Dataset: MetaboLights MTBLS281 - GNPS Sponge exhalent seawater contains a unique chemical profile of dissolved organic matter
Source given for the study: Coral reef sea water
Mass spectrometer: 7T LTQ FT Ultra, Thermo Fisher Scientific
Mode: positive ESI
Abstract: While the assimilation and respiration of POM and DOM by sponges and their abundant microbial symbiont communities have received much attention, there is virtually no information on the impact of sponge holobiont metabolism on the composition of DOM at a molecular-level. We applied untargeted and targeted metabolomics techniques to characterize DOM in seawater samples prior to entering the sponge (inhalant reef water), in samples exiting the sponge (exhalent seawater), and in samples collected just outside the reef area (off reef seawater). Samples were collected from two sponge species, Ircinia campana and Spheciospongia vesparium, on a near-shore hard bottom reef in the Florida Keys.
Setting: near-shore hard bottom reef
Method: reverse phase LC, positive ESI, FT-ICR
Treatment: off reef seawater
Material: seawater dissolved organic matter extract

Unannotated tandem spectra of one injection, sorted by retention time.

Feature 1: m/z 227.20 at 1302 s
"94.903","19.5"
"108.935","32.4"
"135.128","44.9"
"149.195","15.5"
"181.075","18.4"
"184.981","25.7"
"191.163","31.8"
"199.095","15.6"
"209.068","100.0"
"212.066","15.4"

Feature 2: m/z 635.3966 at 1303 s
"463.322","13.8"
"507.320","2.8"
"508.348","1.3"
"533.004","1.1"
"573.442","1.4"
"581.437","1.4"
"591.198","1.3"
"617.106","8.8"
"618.295","1.1"
"635.388","100.0"

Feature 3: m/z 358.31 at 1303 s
"226.270","3.3"
"312.124","4.2"
"313.189","100.0"
"340.201","24.5"
"341.247","6.0"

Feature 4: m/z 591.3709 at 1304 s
"335.095","2.4"
"374.932","3.3"
"419.173","39.2"
"420.040","4.0"
"463.043","8.4"
"547.568","3.1"
"555.080","8.1"
"573.187","12.8"
"574.057","2.5"
"591.372","100.0"

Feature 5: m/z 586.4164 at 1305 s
"199.191","51.4"
"331.136","8.5"
"375.240","5.7"
"459.094","6.5"
"541.132","6.4"
"549.327","5.5"
"550.161","12.1"
"551.174","9.3"
"568.178","32.1"
"569.145","100.0"

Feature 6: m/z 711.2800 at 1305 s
"281.073","15.2"
"367.074","37.2"
"453.145","58.6"
"539.188","71.7"
"625.224","100.0"
"629.413","4.8"
"649.032","6.1"
"665.377","4.4"
"675.416","9.9"
"693.185","19.0"

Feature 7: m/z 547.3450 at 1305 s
"375.172","18.0"
"376.263","2.2"
"401.461","1.9"
"419.269","2.7"
"504.416","2.2"
"511.240","2.2"
"528.501","2.0"
"529.263","13.8"
"530.179","2.6"
"547.345","100.0"

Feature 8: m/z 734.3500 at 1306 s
"326.724","69.1"
"344.839","29.9"
"539.954","36.5"
"588.226","30.6"
"690.311","29.5"
"691.364","42.7"
"698.105","46.2"
"699.420","38.6"
"716.254","94.0"
"716.941","100.0"

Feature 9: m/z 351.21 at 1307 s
"277.288","4.6"
"295.236","20.6"
"305.140","8.5"
"314.990","10.5"
"332.143","6.3"
"333.084","100.0"
"334.412","3.3"

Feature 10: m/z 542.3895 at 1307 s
"199.175","56.2"
"343.296","4.7"
"415.390","4.8"
"496.348","10.3"
"498.335","5.4"
"499.461","5.9"
"506.258","5.3"
"507.206","8.3"
"524.165","29.7"
"525.174","100.0"

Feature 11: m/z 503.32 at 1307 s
"305.243","10.3"
"331.124","83.2"
"332.350","7.6"
"358.379","6.9"
"423.163","9.4"
"459.142","20.1"
"467.173","23.6"
"485.153","100.0"
"486.098","10.3"
"494.940","6.8"

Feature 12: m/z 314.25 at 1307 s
"113.065","17.2"
"113.933","60.3"
"114.999","11.5"
"130.894","100.0"
"131.935","33.2"
"254.003","10.4"
"278.081","9.4"
"286.283","15.6"
"296.086","71.2"
"297.054","20.1"

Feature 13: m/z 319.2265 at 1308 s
"245.134","3.5"
"247.188","3.6"
"255.154","5.5"
"257.212","3.5"
"259.000","5.9"
"273.152","29.6"
"275.203","4.5"
"283.168","19.3"
"291.032","8.1"
"301.144","100.0"

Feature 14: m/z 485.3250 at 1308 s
"205.179","12.8"
"283.164","9.1"
"339.072","10.8"
"357.250","10.4"
"421.385","7.6"
"431.060","12.4"
"439.269","12.3"
"449.280","49.6"
"467.143","100.0"
"468.392","9.7"

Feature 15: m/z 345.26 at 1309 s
"197.012","5.8"
"217.083","6.6"
"285.065","9.2"
"299.190","10.9"
"300.968","6.4"
"309.268","53.4"
"317.228","6.5"
"326.370","4.6"
"327.096","100.0"
"328.265","8.5"

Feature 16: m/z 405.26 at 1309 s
"260.174","4.5"
"261.108","21.2"
"277.124","5.0"
"345.289","4.2"
"359.247","11.0"
"360.421","6.2"
"361.328","3.7"
"369.214","12.9"
"387.154","100.0"
"387.934","8.4"

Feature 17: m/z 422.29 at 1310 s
"376.994","3.7"
"386.176","5.8"
"387.167","88.6"
"404.312","23.7"
"405.140","100.0"

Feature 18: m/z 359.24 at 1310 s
"299.130","8.7"
"301.232","8.5"
"313.170","24.7"
"314.285","19.6"
"315.151","7.5"
"323.099","10.6"
"327.263","6.9"
"331.294","20.2"
"340.246","15.9"
"341.160","100.0"

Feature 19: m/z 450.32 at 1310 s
"322.109","11.0"
"387.225","11.9"
"389.072","13.8"
"404.429","22.3"
"405.292","14.7"
"407.280","12.5"
"414.087","25.5"
"414.997","22.7"
"432.065","100.0"
"433.106","49.1"

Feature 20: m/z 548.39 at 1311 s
"449.368","20.6"
"466.971","46.3"
"485.099","36.3"
"502.663","23.2"
"504.007","20.9"
"505.362","20.2"
"512.072","23.8"
"513.124","29.6"
"530.208","100.0"
"531.092","60.1"

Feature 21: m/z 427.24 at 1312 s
"128.895","7.3"
"253.153","7.8"
"287.128","7.6"
"365.320","10.1"
"367.285","8.8"
"381.080","19.5"
"383.307","11.0"
"391.284","21.5"
"409.070","100.0"
"410.241","14.7"

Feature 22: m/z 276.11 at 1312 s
"216.042","14.8"
"220.027","13.7"
"230.038","29.0"
"232.207","14.7"
"234.164","12.9"
"240.241","10.3"
"248.130","18.5"
"257.023","10.7"
"258.180","100.0"
"259.264","11.2"

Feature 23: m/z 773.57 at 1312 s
"567.913","21.1"
"584.392","17.7"
"610.111","18.2"
"645.052","21.7"
"646.341","34.1"
"710.892","23.0"
"729.626","20.8"
"754.975","100.0"
"755.771","23.2"
"756.459","16.6"

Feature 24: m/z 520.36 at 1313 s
"457.239","17.9"
"466.234","20.9"
"467.178","21.1"
"474.357","18.3"
"475.313","26.9"
"484.022","20.9"
"484.542","19.6"
"485.103","98.3"
"502.231","100.0"
"503.081","49.0"

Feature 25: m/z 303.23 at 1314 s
"226.127","44.8"
"227.184","27.0"
"243.228","20.4"
"245.180","7.3"
"247.133","13.7"
"257.177","29.4"
"267.115","16.1"
"275.164","8.3"
"285.173","100.0"
"286.274","11.4"

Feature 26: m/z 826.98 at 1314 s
"262.109","17.9"
"333.183","13.5"
"399.279","12.8"
"550.286","10.9"
"699.192","34.4"
"737.803","19.1"
"744.222","16.3"
"767.560","16.6"
"808.235","100.0"
"809.005","20.3"

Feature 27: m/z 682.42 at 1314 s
"555.142","42.5"
"582.357","14.9"
"601.560","17.6"
"618.638","21.0"
"625.171","14.8"
"637.636","16.9"
"646.244","31.9"
"647.280","19.1"
"664.255","100.0"
"665.132","22.7"

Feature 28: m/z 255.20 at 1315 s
"191.093","16.3"
"195.006","3.2"
"197.030","3.2"
"199.073","3.3"
"201.075","5.2"
"209.149","5.7"
"219.106","27.2"
"227.000","7.6"
"237.025","100.0"

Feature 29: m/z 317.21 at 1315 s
"239.279","5.0"
"253.185","7.2"
"257.128","13.0"
"261.016","4.9"
"271.179","14.2"
"281.086","16.1"
"285.164","8.2"
"289.167","5.3"
"299.094","100.0"
"299.812","11.1"

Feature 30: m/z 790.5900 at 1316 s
"584.062","59.3"
"662.414","31.8"
"663.182","30.5"
"747.358","62.4"
"754.241","45.1"
"762.299","37.7"
"771.787","30.6"
"772.304","95.6"
"773.239","100.0"
"781.477","35.7"
